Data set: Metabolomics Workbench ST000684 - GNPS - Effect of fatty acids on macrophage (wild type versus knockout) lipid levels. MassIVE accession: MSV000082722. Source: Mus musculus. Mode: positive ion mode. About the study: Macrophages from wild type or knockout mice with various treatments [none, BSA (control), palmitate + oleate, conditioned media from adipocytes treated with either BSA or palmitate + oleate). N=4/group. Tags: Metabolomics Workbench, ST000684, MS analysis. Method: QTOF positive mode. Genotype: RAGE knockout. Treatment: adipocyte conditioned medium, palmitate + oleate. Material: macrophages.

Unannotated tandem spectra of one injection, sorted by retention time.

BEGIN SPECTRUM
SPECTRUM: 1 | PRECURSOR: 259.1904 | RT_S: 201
(59.065 7)
(71.951 6)
(88.108 7)
(97.990 12)
(98.975 91)
(140.004 9)
(140.076 9)
(158.010 100)
(158.995 5)
(181.018 13)
(182.102 7)
(199.044 31)
(217.114 14)
(241.037 11)
(242.138 4)
(242.179 15)
(242.217 4)
(259.193 12)
END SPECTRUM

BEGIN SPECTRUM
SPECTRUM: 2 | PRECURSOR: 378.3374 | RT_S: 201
(85.104 9)
(89.059 7)
(100.113 41)
(137.087 12)
(149.022 8)
(151.092 6)
(153.076 9)
(253.166 6)
(256.958 27)
(257.965 7)
(262.049 7)
(262.161 7)
(277.211 7)
(343.206 6)
(343.310 13)
(361.308 22)
(361.332 100)
(361.360 8)
END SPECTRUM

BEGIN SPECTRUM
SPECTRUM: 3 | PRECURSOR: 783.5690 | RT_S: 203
(393.295 100)
(413.265 38)
(783.574 40)
END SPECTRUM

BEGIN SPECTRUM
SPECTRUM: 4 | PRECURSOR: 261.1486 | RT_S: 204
(54.989 10)
(59.060 3)
(96.961 8)
(98.976 100)
(99.977 18)
(141.006 12)
(158.995 17)
(159.029 7)
(159.991 13)
(160.003 8)
(160.036 25)
(178.067 11)
(200.017 11)
(201.028 6)
(220.058 12)
(226.144 9)
(226.187 9)
(261.147 21)
END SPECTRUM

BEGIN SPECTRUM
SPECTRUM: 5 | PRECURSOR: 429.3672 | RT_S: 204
(59.063 57)
(88.118 2)
(204.177 2)
(314.266 2)
(338.322 2)
(347.285 2)
(362.326 2)
(380.323 7)
(394.231 7)
(394.251 2)
(411.311 2)
(412.340 7)
(412.375 2)
(429.367 100)
END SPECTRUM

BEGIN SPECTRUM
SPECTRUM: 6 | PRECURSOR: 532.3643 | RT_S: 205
(59.065 6)
(211.146 3)
(341.302 3)
(381.324 3)
(383.308 1)
(455.341 3)
(459.339 2)
(472.253 1)
(497.298 3)
(497.369 3)
(497.390 8)
(497.431 3)
(515.295 3)
(532.367 100)
END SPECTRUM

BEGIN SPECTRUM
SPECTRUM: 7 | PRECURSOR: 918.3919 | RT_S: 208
(649.207 3)
(689.243 3)
(767.295 18)
(783.286 4)
(807.324 20)
(901.362 100)
(918.388 32)
END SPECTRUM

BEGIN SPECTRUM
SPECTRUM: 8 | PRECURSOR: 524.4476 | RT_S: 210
(59.062 2)
(88.112 2)
(89.060 2)
(116.111 2)
(133.084 2)
(184.073 2)
(283.179 2)
(339.284 4)
(357.329 3)
(385.331 8)
(385.829 2)
(464.266 7)
(464.296 2)
(464.320 2)
(471.420 2)
(489.418 2)
(507.429 54)
(524.452 100)
END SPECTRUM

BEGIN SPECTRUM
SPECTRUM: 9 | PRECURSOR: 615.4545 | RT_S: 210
(89.061 3)
(133.085 5)
(177.113 3)
(199.124 1)
(221.139 2)
(243.150 1)
(337.121 1)
(341.346 1)
(385.368 2)
(386.373 1)
(480.804 2)
(481.302 1)
(555.296 2)
(598.425 1)
(606.941 17)
(607.446 5)
(613.460 1)
(615.454 100)
END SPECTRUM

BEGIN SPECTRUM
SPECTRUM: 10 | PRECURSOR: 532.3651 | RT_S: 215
(59.064 7)
(142.134 1)
(412.280 1)
(441.345 1)
(447.378 1)
(449.253 4)
(455.369 1)
(458.410 1)
(472.264 1)
(472.306 1)
(473.274 1)
(474.299 1)
(481.404 1)
(491.270 4)
(497.386 9)
(515.367 2)
(530.676 1)
(532.362 100)
END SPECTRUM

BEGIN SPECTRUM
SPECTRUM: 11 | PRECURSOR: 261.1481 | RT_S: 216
(98.975 100)
(99.013 12)
(99.981 29)
(121.104 10)
(140.010 38)
(141.007 33)
(152.114 3)
(158.996 23)
(159.005 3)
(159.029 19)
(159.998 28)
(160.040 21)
(219.108 3)
(219.128 14)
(261.147 23)
END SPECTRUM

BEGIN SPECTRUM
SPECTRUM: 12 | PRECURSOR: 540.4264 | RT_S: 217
(145.099 4)
(149.096 4)
(165.089 15)
(189.089 7)
(191.105 34)
(193.085 4)
(207.100 5)
(211.096 11)
(235.094 8)
(235.109 4)
(253.109 39)
(271.116 7)
(505.374 3)
(505.396 5)
(522.429 4)
(523.402 58)
(523.440 4)
(540.427 100)
END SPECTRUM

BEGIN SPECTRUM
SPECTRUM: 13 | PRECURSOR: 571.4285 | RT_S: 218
(89.060 4)
(133.082 3)
(177.110 7)
(265.156 1)
(293.214 2)
(297.320 3)
(341.336 4)
(413.249 4)
(413.267 8)
(428.280 3)
(498.220 1)
(509.261 2)
(553.490 2)
(554.375 2)
(562.913 23)
(563.417 2)
(569.606 4)
(571.428 100)
END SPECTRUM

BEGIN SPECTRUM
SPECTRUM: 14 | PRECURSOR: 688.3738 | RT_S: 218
(105.068 10)
(149.023 9)
(279.161 11)
(285.169 12)
(391.289 23)
(392.293 21)
(393.290 21)
(395.204 10)
(403.225 7)
(431.230 20)
(483.191 10)
(503.316 9)
(549.265 19)
(551.288 45)
(671.324 25)
(671.354 45)
(671.413 16)
(688.371 100)
END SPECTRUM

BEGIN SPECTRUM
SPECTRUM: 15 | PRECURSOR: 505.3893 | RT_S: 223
(89.060 7)
(133.084 8)
(177.113 6)
(199.127 3)
(221.138 4)
(341.345 3)
(362.220 8)
(370.732 3)
(385.374 3)
(432.381 2)
(459.260 2)
(470.360 5)
(488.364 4)
(496.874 38)
(497.378 10)
(503.297 3)
(503.315 2)
(505.390 100)
END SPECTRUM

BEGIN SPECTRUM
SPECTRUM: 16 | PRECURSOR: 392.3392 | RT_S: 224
(57.072 2)
(71.087 3)
(113.132 2)
(149.023 100)
(150.026 50)
(167.033 13)
(168.036 6)
(262.151 2)
(279.159 4)
(280.163 8)
(392.339 5)
END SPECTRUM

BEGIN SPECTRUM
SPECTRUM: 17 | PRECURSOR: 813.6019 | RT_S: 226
(184.071 7)
(301.135 2)
(405.223 2)
(413.263 100)
(423.317 2)
(627.541 2)
(628.534 16)
(672.480 3)
(672.505 3)
(753.415 3)
(795.474 4)
(795.507 3)
(796.512 3)
(810.922 2)
END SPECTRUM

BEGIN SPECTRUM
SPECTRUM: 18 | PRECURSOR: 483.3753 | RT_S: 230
(59.062 4)
(88.112 3)
(133.086 4)
(177.112 3)
(270.282 6)
(340.211 3)
(349.243 4)
(415.242 4)
(423.326 5)
(442.339 5)
(448.389 3)
(451.344 3)
(466.352 4)
(466.418 3)
(474.862 14)
(474.887 3)
(475.364 3)
(483.372 100)
END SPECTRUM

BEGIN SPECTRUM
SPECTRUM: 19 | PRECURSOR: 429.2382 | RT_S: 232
(59.063 6)
(88.113 1)
(301.139 1)
(314.278 2)
(362.309 2)
(376.358 1)
(380.323 3)
(383.330 2)
(393.350 1)
(394.251 1)
(394.334 2)
(394.372 3)
(411.358 1)
(412.180 1)
(412.256 1)
(412.350 4)
(412.386 1)
(429.240 100)
END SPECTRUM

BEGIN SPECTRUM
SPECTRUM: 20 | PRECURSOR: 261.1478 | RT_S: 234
(54.987 6)
(98.976 100)
(99.980 26)
(140.001 26)
(140.962 7)
(141.034 7)
(158.997 12)
(159.033 26)
(159.997 19)
(160.009 9)
(160.035 15)
(200.021 6)
(200.066 8)
(201.035 12)
(220.049 11)
(220.121 10)
(226.177 8)
(244.192 17)
END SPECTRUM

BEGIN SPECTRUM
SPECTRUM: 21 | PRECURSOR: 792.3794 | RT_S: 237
(657.275 12)
(697.305 6)
(775.352 100)
(792.379 18)
END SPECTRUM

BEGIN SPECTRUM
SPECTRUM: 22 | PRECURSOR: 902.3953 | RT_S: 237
(649.209 6)
(689.240 6)
(729.272 2)
(767.286 14)
(807.318 12)
(882.539 3)
(885.365 100)
(886.365 21)
(887.322 7)
(887.765 3)
(902.391 12)
END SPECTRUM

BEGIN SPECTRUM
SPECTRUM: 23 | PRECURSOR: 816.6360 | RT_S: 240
(184.073 9)
(221.139 4)
(341.298 4)
(341.346 3)
(631.568 5)
(639.493 14)
(657.507 5)
(657.534 2)
(675.494 3)
(675.531 11)
(762.493 4)
(780.510 9)
(798.471 4)
(798.512 5)
(798.547 24)
(799.584 7)
(799.620 10)
(816.639 100)
END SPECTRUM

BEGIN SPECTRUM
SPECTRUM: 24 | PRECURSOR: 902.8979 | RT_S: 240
(649.211 4)
(650.216 4)
(689.243 5)
(690.247 4)
(767.289 11)
(768.292 12)
(807.321 8)
(808.323 10)
(883.538 2)
(885.365 89)
(886.369 100)
(887.367 8)
(888.327 5)
(902.896 5)
END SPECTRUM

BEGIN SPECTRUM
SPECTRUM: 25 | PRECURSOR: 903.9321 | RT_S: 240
(690.248 2)
(768.293 6)
(769.297 7)
(808.324 4)
(809.328 6)
(885.367 9)
(886.369 53)
(887.371 100)
(888.374 8)
END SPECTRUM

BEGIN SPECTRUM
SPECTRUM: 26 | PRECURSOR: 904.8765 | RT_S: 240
(768.292 2)
(769.297 5)
(770.299 5)
(809.329 4)
(810.331 4)
(885.368 23)
(886.368 10)
(887.373 49)
(888.376 100)
(889.376 2)
(904.875 6)
END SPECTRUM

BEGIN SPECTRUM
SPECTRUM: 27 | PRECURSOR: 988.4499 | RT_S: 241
(102.129 10)
(769.295 3)
(809.313 2)
(885.358 11)
(885.405 3)
(886.370 33)
(887.371 100)
(907.352 7)
END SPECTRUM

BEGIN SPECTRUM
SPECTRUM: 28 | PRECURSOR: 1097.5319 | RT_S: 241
(391.284 3)
(767.288 4)
(807.316 2)
(885.367 100)
(886.371 30)
(902.395 21)
(902.898 4)
(903.395 4)
END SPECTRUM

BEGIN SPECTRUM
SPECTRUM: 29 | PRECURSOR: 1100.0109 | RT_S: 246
(391.289 3)
(767.291 3)
(807.324 3)
(885.368 91)
(886.372 23)
(887.381 4)
(902.402 10)
(903.406 2)
(904.873 11)
(905.374 8)
(907.350 100)
(908.358 27)
(1100.004 17)
END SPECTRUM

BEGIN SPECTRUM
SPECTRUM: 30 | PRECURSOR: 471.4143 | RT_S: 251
(59.064 5)
(101.108 4)
(123.117 5)
(284.293 16)
(301.138 6)
(350.341 3)
(351.257 56)
(406.406 4)
(411.283 12)
(411.382 6)
(413.267 100)
(422.376 6)
(436.419 3)
(453.341 5)
(453.405 53)
(454.235 5)
(454.398 4)
(471.413 62)
END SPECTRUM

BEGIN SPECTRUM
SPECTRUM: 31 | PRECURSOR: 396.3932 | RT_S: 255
(59.063 100)
(118.084 2)
(118.120 4)
(182.129 2)
(239.148 2)
(295.188 6)
(338.346 5)
(351.345 4)
(360.357 3)
(361.324 3)
(361.354 3)
(378.284 3)
(379.204 3)
(379.257 2)
(379.312 2)
(379.358 9)
(396.393 98)
END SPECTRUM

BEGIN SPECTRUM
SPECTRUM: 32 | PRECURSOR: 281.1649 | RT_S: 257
(121.029 4)
(122.031 4)
(123.033 3)
(149.023 56)
(150.026 80)
(151.028 100)
(205.085 4)
(206.088 8)
(207.092 17)
(281.164 23)
END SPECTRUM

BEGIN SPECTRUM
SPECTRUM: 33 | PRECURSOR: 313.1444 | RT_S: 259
(65.040 3)
(91.055 78)
(121.028 3)
(149.022 100)
(205.086 29)
(222.112 4)
(239.072 6)
(296.188 5)
(313.141 47)
END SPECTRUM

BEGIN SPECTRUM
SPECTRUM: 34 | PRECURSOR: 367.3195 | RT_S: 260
(88.078 3)
(88.113 100)
(89.070 3)
(89.115 41)
(145.102 2)
(301.139 3)
(322.304 9)
(367.315 89)
END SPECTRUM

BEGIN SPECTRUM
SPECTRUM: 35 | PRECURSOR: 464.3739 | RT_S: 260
(59.065 2)
(74.098 43)
(88.109 4)
(133.082 2)
(149.025 2)
(171.135 2)
(343.019 3)
(417.312 5)
(423.325 8)
(423.344 5)
(429.362 2)
(446.399 2)
(447.350 1)
(447.377 3)
(447.405 21)
(464.373 100)
END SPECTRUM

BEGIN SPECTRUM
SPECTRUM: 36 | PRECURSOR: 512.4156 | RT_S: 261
(59.061 2)
(88.114 2)
(89.061 3)
(133.085 8)
(177.109 4)
(221.137 2)
(283.185 1)
(327.203 34)
(411.260 2)
(430.250 2)
(459.414 4)
(477.235 1)
(477.385 5)
(477.420 4)
(494.403 1)
(495.235 2)
(495.382 12)
(512.414 100)
END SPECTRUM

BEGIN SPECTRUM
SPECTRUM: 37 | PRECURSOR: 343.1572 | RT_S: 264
(88.110 3)
(98.981 3)
(105.032 5)
(127.092 2)
(163.077 23)
(261.107 3)
(282.986 3)
(283.163 4)
(285.168 3)
(301.124 4)
(301.140 12)
(302.144 100)
(326.316 10)
(326.328 5)
END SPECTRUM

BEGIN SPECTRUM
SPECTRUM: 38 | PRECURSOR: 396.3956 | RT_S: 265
(59.062 100)
(88.040 3)
(102.131 3)
(295.183 9)
(338.356 3)
(354.294 15)
(361.337 5)
(378.342 3)
(379.273 12)
(379.305 8)
(379.360 31)
(396.393 89)
END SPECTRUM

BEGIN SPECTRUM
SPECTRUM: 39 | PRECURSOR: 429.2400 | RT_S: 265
(59.063 4)
(88.110 1)
(273.261 1)
(293.181 1)
(314.278 4)
(327.077 1)
(328.082 1)
(346.168 2)
(383.332 1)
(383.339 1)
(394.239 2)
(394.332 1)
(394.389 1)
(394.424 1)
(412.296 1)
(412.352 7)
(412.388 2)
(429.240 100)
END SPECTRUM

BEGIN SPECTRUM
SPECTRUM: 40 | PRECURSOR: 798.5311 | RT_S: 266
(149.022 11)
(167.032 3)
(184.072 21)
(279.159 5)
(391.285 63)
(639.496 2)
(657.505 2)
(780.553 100)
END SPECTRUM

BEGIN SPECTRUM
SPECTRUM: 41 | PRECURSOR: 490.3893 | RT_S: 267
(83.084 7)
(100.114 22)
(327.283 6)
(391.274 5)
(425.139 2)
(430.171 2)
(430.291 5)
(434.255 7)
(441.322 5)
(455.338 17)
(455.374 9)
(490.391 100)
END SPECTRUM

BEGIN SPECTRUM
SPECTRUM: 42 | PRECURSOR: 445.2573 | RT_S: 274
(59.061 6)
(59.071 3)
(97.103 3)
(101.066 4)
(129.052 2)
(179.000 13)
(185.117 4)
(247.061 5)
(247.074 3)
(268.266 4)
(301.141 4)
(354.343 3)
(382.375 3)
(410.355 11)
(410.374 5)
(427.251 100)
(427.379 5)
(428.388 15)
END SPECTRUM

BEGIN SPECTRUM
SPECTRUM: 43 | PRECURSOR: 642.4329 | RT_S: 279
(105.068 10)
(239.236 25)
(369.226 24)
(385.299 60)
(453.359 21)
(467.383 25)
(487.341 30)
(495.392 13)
(505.351 100)
(517.477 10)
(581.295 11)
(607.426 18)
(607.484 13)
(607.508 26)
(625.409 60)
(625.471 12)
(625.498 18)
(642.439 61)
END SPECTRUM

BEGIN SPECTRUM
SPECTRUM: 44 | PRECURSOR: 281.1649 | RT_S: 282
(121.030 3)
(122.030 4)
(123.034 3)
(149.024 56)
(150.026 81)
(151.028 100)
(205.085 5)
(206.089 6)
(207.090 16)
(239.149 2)
(281.164 26)
END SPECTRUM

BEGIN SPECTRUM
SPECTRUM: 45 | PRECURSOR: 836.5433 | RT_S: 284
(311.239 2)
(337.274 100)
(361.274 69)
(363.292 3)
(385.273 84)
(647.512 3)
(651.530 15)
(801.471 2)
(801.507 9)
(818.601 3)
(819.458 2)
(819.519 53)
(820.517 2)
(836.549 74)
END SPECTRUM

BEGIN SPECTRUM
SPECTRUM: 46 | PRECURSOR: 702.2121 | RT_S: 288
(184.073 44)
(223.062 11)
(266.994 8)
(281.048 13)
(297.084 8)
(341.018 16)
(355.069 39)
(369.221 3)
(371.100 47)
(429.091 36)
(445.117 31)
(517.467 7)
(651.146 4)
(667.169 7)
(667.202 3)
(667.512 3)
(685.196 3)
(702.213 100)
END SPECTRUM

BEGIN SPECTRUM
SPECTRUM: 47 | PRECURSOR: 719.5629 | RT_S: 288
(184.073 25)
(301.140 12)
(441.297 36)
(447.334 1)
(465.343 21)
(547.476 8)
(604.537 6)
(701.555 6)
(702.511 1)
(719.564 100)
END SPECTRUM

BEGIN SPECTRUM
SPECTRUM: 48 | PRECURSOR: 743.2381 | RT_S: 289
(59.063 21)
(184.073 11)
(353.285 11)
(463.422 13)
(465.350 22)
(477.390 7)
(571.442 14)
(571.471 17)
(602.487 64)
(602.508 7)
(602.536 11)
(628.538 83)
(684.457 16)
(708.552 8)
(725.497 24)
(725.527 12)
(725.544 23)
(743.233 100)
END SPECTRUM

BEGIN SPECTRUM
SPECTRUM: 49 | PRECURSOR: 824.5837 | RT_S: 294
(184.071 8)
(325.274 13)
(361.277 1)
(385.273 8)
(551.500 1)
(639.482 1)
(641.503 1)
(739.553 1)
(765.487 2)
(766.454 1)
(771.488 1)
(789.513 2)
(806.570 15)
(807.515 4)
(807.562 1)
(822.014 1)
(824.573 100)
END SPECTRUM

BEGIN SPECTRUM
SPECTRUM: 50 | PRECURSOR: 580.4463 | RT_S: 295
(59.063 1)
(301.142 11)
(302.143 10)
(563.499 1)
(578.586 1)
(580.445 100)
END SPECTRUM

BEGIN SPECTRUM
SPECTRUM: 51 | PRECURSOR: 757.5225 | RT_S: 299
(313.275 2)
(314.277 4)
(367.242 2)
(367.257 2)
(514.463 4)
(519.483 2)
(572.490 3)
(574.442 2)
(597.490 2)
(598.492 10)
(616.509 3)
(638.442 8)
(697.524 23)
(722.563 3)
(738.511 3)
(739.506 11)
(739.545 4)
(757.532 100)
END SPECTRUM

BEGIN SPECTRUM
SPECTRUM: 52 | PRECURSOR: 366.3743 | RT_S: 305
(88.113 100)
(279.094 2)
(284.294 24)
(366.374 60)
END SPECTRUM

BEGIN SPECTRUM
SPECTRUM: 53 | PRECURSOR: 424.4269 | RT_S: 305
(57.071 3)
(59.063 32)
(85.039 3)
(89.064 8)
(109.103 4)
(133.084 10)
(137.134 4)
(177.108 6)
(195.133 6)
(210.155 4)
(239.147 90)
(323.225 5)
(378.381 4)
(407.296 8)
(407.333 34)
(407.385 26)
(407.398 11)
(424.422 100)
END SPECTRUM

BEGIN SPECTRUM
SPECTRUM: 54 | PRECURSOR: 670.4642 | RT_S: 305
(119.087 16)
(239.239 11)
(280.192 5)
(379.296 13)
(385.293 46)
(392.325 6)
(397.250 13)
(481.382 9)
(501.353 35)
(501.382 8)
(519.337 5)
(519.368 71)
(519.420 8)
(617.520 7)
(651.500 7)
(652.503 11)
(653.444 100)
(653.506 16)
END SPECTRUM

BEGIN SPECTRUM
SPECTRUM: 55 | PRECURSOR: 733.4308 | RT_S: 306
(184.072 56)
(185.077 5)
(301.135 17)
(340.299 6)
(455.311 40)
(455.330 17)
(519.479 5)
(519.497 12)
(547.470 10)
(548.474 74)
(561.476 8)
(561.506 6)
(592.501 21)
(616.170 18)
(675.543 100)
(698.542 17)
(715.553 12)
(715.575 5)
END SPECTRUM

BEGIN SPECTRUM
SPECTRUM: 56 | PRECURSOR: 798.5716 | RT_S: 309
(149.023 8)
(167.036 2)
(184.073 10)
(261.149 2)
(279.159 3)
(313.272 2)
(314.273 2)
(339.289 2)
(362.278 1)
(388.291 2)
(391.284 43)
(519.486 14)
(520.489 24)
(615.501 2)
(639.481 1)
(780.552 14)
(796.048 1)
(798.563 100)
END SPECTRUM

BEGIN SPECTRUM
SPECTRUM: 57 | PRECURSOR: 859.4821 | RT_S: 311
(367.196 1)
(457.204 4)
(468.410 1)
(475.224 1)
(503.184 21)
(519.487 21)
(520.489 17)
(521.202 3)
(521.490 1)
(533.497 1)
(599.497 1)
(799.530 1)
(801.536 1)
(801.563 1)
(801.597 3)
(842.562 1)
(842.582 1)
(859.479 100)
END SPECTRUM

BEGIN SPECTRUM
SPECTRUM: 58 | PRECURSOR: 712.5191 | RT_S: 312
(184.072 13)
(523.471 100)
(695.483 9)
(712.520 84)
END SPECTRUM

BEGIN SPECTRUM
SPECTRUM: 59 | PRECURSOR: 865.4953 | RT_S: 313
(361.274 22)
(362.276 20)
(363.291 3)
(364.302 2)
(386.279 2)
(388.298 3)
(389.304 26)
(390.308 32)
(463.221 3)
(509.203 5)
(519.497 5)
(676.546 3)
(778.541 3)
(807.558 2)
(807.589 2)
(830.539 9)
(848.551 27)
(865.498 100)
END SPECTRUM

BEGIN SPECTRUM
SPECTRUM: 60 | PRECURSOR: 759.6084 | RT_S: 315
(184.073 26)
(313.274 2)
(521.507 4)
(531.489 3)
(532.496 6)
(574.493 13)
(618.512 4)
(701.558 100)
END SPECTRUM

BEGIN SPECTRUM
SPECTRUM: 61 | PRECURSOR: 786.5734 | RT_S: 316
(184.074 13)
(367.336 8)
(385.345 7)
(402.380 7)
(483.240 3)
(543.482 2)
(601.501 4)
(601.519 6)
(645.514 3)
(645.556 3)
(725.446 2)
(726.498 3)
(726.528 3)
(728.518 49)
(768.457 2)
(768.546 8)
(768.576 3)
(786.573 100)
END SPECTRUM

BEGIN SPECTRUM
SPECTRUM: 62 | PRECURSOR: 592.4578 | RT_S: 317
(149.098 1)
(161.103 1)
(189.096 1)
(191.107 2)
(248.164 1)
(276.156 8)
(278.176 8)
(304.155 5)
(322.166 15)
(534.356 10)
(536.458 1)
(536.485 3)
(536.510 1)
(557.410 3)
(575.350 1)
(575.415 1)
(590.581 4)
(592.455 100)
END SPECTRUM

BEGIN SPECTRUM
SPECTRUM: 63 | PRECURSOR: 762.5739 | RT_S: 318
(184.073 15)
(704.524 100)
(762.575 27)
END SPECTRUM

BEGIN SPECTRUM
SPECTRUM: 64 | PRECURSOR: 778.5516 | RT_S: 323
(184.072 13)
(325.274 73)
(339.290 75)
(589.518 4)
(725.519 2)
(743.524 9)
(761.532 34)
(778.545 100)
END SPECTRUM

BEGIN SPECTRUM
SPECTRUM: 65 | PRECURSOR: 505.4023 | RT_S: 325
(57.071 3)
(59.063 61)
(67.055 4)
(117.035 2)
(117.043 4)
(118.037 6)
(121.096 5)
(349.348 10)
(427.353 2)
(470.342 12)
(470.371 100)
(470.391 24)
(488.391 18)
END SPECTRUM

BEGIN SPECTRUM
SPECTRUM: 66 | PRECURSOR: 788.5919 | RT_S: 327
(184.073 14)
(599.504 22)
(730.538 100)
(771.514 2)
(788.588 21)
END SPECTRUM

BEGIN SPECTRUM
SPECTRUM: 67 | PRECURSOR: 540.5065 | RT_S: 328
(59.064 23)
(149.096 4)
(165.092 11)
(191.106 24)
(217.089 4)
(235.093 13)
(253.108 31)
(261.109 5)
(271.117 6)
(313.266 4)
(464.432 5)
(491.425 4)
(491.458 7)
(505.396 10)
(505.466 22)
(523.406 50)
(523.491 11)
(540.505 100)
END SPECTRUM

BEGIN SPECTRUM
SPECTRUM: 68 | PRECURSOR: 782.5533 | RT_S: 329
(184.073 7)
(185.077 1)
(208.000 2)
(311.294 3)
(313.273 1)
(504.443 2)
(522.525 10)
(575.504 2)
(597.483 6)
(599.512 1)
(599.540 1)
(620.505 13)
(623.509 2)
(641.519 4)
(764.517 1)
(764.560 1)
(780.083 1)
(782.555 100)
END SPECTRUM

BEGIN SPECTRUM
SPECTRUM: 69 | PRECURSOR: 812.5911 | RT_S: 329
(184.072 12)
(625.519 6)
(626.524 8)
(627.527 48)
(754.540 100)
END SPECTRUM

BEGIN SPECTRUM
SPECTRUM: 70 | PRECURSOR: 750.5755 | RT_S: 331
(184.072 16)
(313.274 13)
(314.277 13)
(339.288 12)
(340.295 14)
(565.512 7)
(692.523 100)
(732.531 4)
END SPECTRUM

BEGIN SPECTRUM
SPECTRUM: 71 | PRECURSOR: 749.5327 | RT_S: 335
(313.274 100)
(339.290 98)
(341.308 2)
(563.502 3)
(564.507 30)
(577.522 6)
(713.511 3)
(731.524 8)
(749.527 57)
END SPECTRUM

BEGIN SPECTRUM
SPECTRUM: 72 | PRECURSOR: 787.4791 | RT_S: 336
(457.201 2)
(600.511 4)
(601.520 14)
(602.521 100)
END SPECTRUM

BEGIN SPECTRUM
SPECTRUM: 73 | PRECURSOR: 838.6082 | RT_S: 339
(184.073 11)
(653.544 3)
(780.555 100)
(838.605 23)
END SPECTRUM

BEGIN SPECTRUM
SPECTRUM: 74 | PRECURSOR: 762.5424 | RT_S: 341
(184.073 23)
(185.076 3)
(577.515 12)
(621.488 100)
(686.565 2)
(703.575 7)
(704.579 97)
END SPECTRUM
